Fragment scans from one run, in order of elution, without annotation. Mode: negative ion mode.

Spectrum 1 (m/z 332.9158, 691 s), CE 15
# strong (20-100%)
96.959	112.985	163.300	276.114

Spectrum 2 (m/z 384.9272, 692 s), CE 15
# strong (20-100%)
100.932	112.984	118.026	308.991

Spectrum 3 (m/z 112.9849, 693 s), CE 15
# strong (20-100%)
54.980	87.086	87.887	99.926	101.885	105.852

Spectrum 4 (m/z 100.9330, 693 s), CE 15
# strong (20-100%)
99.924	100.928	100.932

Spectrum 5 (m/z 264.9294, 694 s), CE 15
# strong (20-100%)
66.008	96.959	99.926	116.925	123.045	141.032	166.952	166.957	169.044	176.105	179.059	184.098

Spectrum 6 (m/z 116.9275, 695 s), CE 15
# strong (20-100%)
99.924	116.928

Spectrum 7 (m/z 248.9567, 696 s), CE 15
# strong (20-100%)
91.866	109.028	114.943	119.135	119.841	133.858	141.901	148.072	197.955	211.000	224.920	232.971	234.108	245.238

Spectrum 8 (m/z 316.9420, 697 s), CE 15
# strong (20-100%)
112.986	122.073	149.142	167.030	181.086	236.106	258.011

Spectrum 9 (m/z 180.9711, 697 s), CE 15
# strong (20-100%)
55.322	116.928	119.052

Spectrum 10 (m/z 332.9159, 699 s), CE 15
# strong (20-100%)
91.958	96.959	112.985	116.931	130.027	160.967	202.974	213.073	318.845

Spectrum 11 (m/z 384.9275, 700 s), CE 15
# strong (20-100%)
112.986	116.927	129.054	143.897	204.992	209.916	234.129	290.087

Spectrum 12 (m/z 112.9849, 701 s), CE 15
# strong (20-100%)
52.919	54.052	66.895	108.060

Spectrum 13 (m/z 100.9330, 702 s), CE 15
# strong (20-100%)
99.926	100.932

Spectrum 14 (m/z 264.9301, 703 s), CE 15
# strong (20-100%)
96.962	99.925	125.908

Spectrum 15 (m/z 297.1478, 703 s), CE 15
# weak (0-20%)
100.934	119.050	120.047	129.054	143.011	155.989	160.984	174.996	183.018	185.014	225.013
# strong (20-100%)
183.009	184.017	297.148

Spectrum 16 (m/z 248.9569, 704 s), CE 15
# strong (20-100%)
97.932	100.932	108.056	112.985	136.037	154.037	160.012	234.114

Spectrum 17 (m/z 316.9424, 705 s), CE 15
# weak (0-20%)
174.948
# strong (20-100%)
112.984	170.065	233.174

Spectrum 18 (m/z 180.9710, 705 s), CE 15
# strong (20-100%)
157.846

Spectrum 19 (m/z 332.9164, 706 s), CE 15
# strong (20-100%)
67.046	112.985	116.929	121.005	163.037	167.114	309.126

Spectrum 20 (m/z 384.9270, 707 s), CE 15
# strong (20-100%)
112.987	222.071	233.929	251.127	319.106	325.267

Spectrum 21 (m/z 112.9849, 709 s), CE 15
# strong (20-100%)
53.384	60.928	64.498	65.367	66.246	71.951	77.276	99.926

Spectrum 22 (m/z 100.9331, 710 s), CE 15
# strong (20-100%)
99.924	99.929	100.934

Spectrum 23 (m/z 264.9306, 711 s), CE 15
# strong (20-100%)
123.009	165.976	199.847	200.847	237.088

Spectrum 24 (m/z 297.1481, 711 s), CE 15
# weak (0-20%)
101.022	170.000	170.128	183.237	184.021	186.008	186.015	194.990	197.031	209.946	273.256
# strong (20-100%)
183.010	184.013	297.149

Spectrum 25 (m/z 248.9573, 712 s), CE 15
# strong (20-100%)
107.127	120.033	149.938	161.823	165.070	168.989	186.915	188.779	197.087	202.081	216.863	223.043	226.249	229.117

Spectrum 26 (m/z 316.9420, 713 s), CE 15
# weak (0-20%)
123.043	160.047	163.050	201.028	256.081
# strong (20-100%)
112.984

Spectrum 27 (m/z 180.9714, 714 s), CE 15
# strong (20-100%)
60.402	70.435	137.098	143.036

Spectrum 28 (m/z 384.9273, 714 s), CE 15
# strong (20-100%)
108.024	112.985	167.031	190.945	204.994	232.969	264.138	316.095	340.194

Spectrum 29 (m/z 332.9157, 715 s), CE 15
# weak (0-20%)
204.124
# strong (20-100%)
112.984	166.952	206.057	231.005	233.052	244.036	265.049

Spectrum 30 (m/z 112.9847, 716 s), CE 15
# strong (20-100%)
50.803	53.182	62.539	67.503	73.581	84.821	88.674	95.854	96.387	97.931	99.925

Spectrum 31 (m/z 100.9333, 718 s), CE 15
# strong (20-100%)
100.925

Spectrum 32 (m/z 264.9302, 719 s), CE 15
# strong (20-100%)
79.957	109.932	180.996	201.966	206.929	217.955	226.108

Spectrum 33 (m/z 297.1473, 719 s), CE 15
# weak (0-20%)
130.044	172.049	184.013	191.023	197.020	197.025	223.059	224.045	237.217	251.143	287.722
# strong (20-100%)
183.009	184.021	297.147

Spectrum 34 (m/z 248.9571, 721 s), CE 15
# strong (20-100%)
51.988	59.933	153.094	162.144	173.804	197.830	203.052	205.098	210.074	220.015	220.122	221.216	223.778	232.806

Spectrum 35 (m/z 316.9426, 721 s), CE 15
# weak (0-20%)
99.924
# strong (20-100%)
112.983	225.220	251.122	254.138	270.049

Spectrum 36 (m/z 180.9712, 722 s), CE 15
# strong (20-100%)
59.807	111.618	123.009

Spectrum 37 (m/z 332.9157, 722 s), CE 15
# strong (20-100%)
112.987	196.872	198.077	208.968	209.075	265.142	293.077

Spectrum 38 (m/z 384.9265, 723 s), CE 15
# strong (20-100%)
112.985	181.050	216.966	298.869

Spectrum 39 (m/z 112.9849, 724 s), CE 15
# strong (20-100%)
52.919	99.905	99.926	101.891	105.071

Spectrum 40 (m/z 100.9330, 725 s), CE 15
# strong (20-100%)
99.547

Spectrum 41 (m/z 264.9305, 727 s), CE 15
# strong (20-100%)
101.933	133.174	166.979	194.062	205.934	207.931	220.941	236.840

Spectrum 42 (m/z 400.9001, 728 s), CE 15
# strong (20-100%)
112.984	181.046	186.087	192.037	209.919	213.006	293.208	326.028	353.053

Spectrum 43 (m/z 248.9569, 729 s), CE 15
# strong (20-100%)
109.933	112.985	113.060	187.176	197.000	225.161	237.183	238.187

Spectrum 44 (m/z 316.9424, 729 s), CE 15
# strong (20-100%)
54.963	104.994	114.983	116.024	144.961	180.973	189.892	226.002	230.287	251.167

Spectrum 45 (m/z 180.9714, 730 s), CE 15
# strong (20-100%)
181.041

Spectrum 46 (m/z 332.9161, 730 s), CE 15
# strong (20-100%)
112.983	112.987	116.928	186.986	204.902	220.080	223.993	231.062	273.078	314.174	316.021

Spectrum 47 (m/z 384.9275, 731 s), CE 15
# weak (0-20%)
138.030	183.095	356.075
# strong (20-100%)
96.962	112.985	251.053

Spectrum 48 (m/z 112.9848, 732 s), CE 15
# strong (20-100%)
55.470	57.321	69.308	71.085	72.349	73.249	84.673	92.869	99.928	103.158

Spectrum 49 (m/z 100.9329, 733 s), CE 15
# strong (20-100%)
93.609

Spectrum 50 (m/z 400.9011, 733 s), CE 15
# weak (0-20%)
117.016	129.977	183.854	265.028
# strong (20-100%)
112.985	166.018	194.922	197.974	216.970

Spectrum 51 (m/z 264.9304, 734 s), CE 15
# strong (20-100%)
96.957	115.903	116.930	120.052	123.009	175.926	193.965	200.850	237.876	238.023

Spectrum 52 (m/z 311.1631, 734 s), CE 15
# weak (0-20%)
99.080	140.067	142.064	145.977	159.973	162.052	184.011	185.005	197.024	205.160	225.057	242.981
# strong (20-100%)
183.011	311.163

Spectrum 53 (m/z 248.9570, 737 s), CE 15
# weak (0-20%)
149.106	206.037	209.067	210.066
# strong (20-100%)
94.094	149.021	159.008	226.980

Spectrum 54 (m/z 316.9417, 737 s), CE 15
# strong (20-100%)
96.961	100.930	146.071	249.105	267.057

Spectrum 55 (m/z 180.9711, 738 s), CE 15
# strong (20-100%)
87.386

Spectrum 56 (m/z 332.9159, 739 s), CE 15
# strong (20-100%)
92.051	112.985	123.044	177.050	181.044	238.078	247.203	276.123

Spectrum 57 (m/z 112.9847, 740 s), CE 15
# strong (20-100%)
50.100	55.251	57.718	69.879	70.162	80.389	82.308	99.916	99.925

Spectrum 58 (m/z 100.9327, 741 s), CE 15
# strong (20-100%)
84.930

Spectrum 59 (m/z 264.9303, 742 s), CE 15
# strong (20-100%)
96.959	116.930	153.004	213.820	252.044

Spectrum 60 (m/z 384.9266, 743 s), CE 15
# weak (0-20%)
136.893	332.123
# strong (20-100%)
112.984	116.123	162.907	239.065	307.027

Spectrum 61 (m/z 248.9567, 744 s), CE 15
# strong (20-100%)
105.022	123.083	132.832	177.848	184.078	185.199	188.995	189.987	214.998	234.112	246.824

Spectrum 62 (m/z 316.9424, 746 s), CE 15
# strong (20-100%)
121.030	191.031	219.135	228.086	241.944	248.100	249.105	255.064	257.027

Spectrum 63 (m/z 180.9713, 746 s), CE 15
# strong (20-100%)
169.062

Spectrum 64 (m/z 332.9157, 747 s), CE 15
# strong (20-100%)
72.003	112.988	137.054	181.940	265.142	309.049

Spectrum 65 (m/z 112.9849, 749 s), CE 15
# strong (20-100%)
51.134	62.582	91.446	94.923	99.926	101.304

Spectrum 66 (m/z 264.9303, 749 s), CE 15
# strong (20-100%)
96.961	99.926	107.060	112.986	124.985	135.006	170.070	206.042	237.932	250.046	251.042	251.049

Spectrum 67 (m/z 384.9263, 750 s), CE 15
# strong (20-100%)
85.947	120.158	136.998	178.045	190.940	205.036	207.085	218.044	360.399

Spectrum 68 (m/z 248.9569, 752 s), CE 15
# strong (20-100%)
65.015	69.062	102.103	148.020	154.059	158.058	185.034	190.179	214.026	233.754

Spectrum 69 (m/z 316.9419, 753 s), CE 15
# strong (20-100%)
112.984	139.111	191.954	249.072	290.151	292.124	309.062

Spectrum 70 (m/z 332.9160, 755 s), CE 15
# strong (20-100%)
95.950	112.987	129.974	138.028	141.090	174.143	182.971	222.817	265.043	265.142	279.158	293.001	298.345	307.112

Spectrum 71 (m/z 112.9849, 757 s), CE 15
# strong (20-100%)
55.735	56.308	57.106	68.642	70.778	75.738	88.682	98.952	99.925

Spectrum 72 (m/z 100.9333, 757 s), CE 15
# strong (20-100%)
83.932	92.126	100.937

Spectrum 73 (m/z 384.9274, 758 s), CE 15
# strong (20-100%)
112.985	117.020	117.072	173.993	174.948	186.985	233.943	285.832	290.080	316.004	328.100	368.045

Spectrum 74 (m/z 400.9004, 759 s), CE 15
# weak (0-20%)
113.886	128.070	155.114	178.049	252.905
# strong (20-100%)
112.986	141.052	335.219

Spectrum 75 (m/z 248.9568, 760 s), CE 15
# strong (20-100%)
109.009	125.911	127.893	138.037	160.003	179.068	187.009	198.776	203.134	209.926	211.069	213.970	227.932

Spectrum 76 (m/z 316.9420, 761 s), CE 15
# strong (20-100%)
81.073	112.980	202.990	209.053

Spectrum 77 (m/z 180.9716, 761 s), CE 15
# strong (20-100%)
95.048	99.924	160.967

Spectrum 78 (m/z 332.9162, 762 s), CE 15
# strong (20-100%)
92.025	109.039	144.045	214.914	215.961	257.726	265.043	294.129

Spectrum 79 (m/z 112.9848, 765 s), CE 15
# strong (20-100%)
52.662	60.421	60.663	65.447	66.183	76.407	81.795	84.269	86.846	89.321	92.531	99.926	102.023

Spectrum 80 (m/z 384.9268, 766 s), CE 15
# strong (20-100%)
112.983	112.987	113.989	169.070	249.027	249.047	249.072	308.057	321.168

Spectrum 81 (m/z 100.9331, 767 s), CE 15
# weak (0-20%)
100.935
# strong (20-100%)
99.926

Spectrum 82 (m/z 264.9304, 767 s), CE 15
# strong (20-100%)
116.927	165.979	183.138	201.147	206.958	222.152	222.933

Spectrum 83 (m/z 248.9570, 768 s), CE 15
# strong (20-100%)
71.886	73.026	78.089	86.035	128.857	131.090	135.074	144.033	152.925	170.864	174.104	181.052	220.144	237.773

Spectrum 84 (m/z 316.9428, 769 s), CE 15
# weak (0-20%)
181.049	181.968	249.109
# strong (20-100%)
112.986	175.053	182.031	188.011	235.215

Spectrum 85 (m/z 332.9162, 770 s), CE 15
# strong (20-100%)
112.985	205.047	231.171	233.088	251.122	265.040	267.035	283.854

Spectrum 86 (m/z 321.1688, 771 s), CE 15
# weak (0-20%)
119.049	255.189
# strong (20-100%)
80.966	179.037	183.003	183.011	209.026

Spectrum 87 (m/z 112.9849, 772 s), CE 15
# strong (20-100%)
68.900	82.022	89.905	97.852	103.947	103.984	106.998

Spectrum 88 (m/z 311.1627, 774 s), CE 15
# weak (0-20%)
97.029	119.051	120.059	184.013	184.018	185.006	197.023	197.028	225.056	245.733	278.984	303.936
# strong (20-100%)
183.011	311.164

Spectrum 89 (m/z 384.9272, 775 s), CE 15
# weak (0-20%)
210.903	300.296
# strong (20-100%)
112.981	112.984	114.061	136.969	185.046

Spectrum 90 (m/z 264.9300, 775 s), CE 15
# strong (20-100%)
116.927	118.030	147.996	165.977	166.951	178.049	191.057	206.928

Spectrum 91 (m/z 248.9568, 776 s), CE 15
# strong (20-100%)
50.035	50.952	112.076	112.985	138.053	146.045	146.989	165.047	167.150	203.844

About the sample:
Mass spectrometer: Waters SYNAPT G2-S
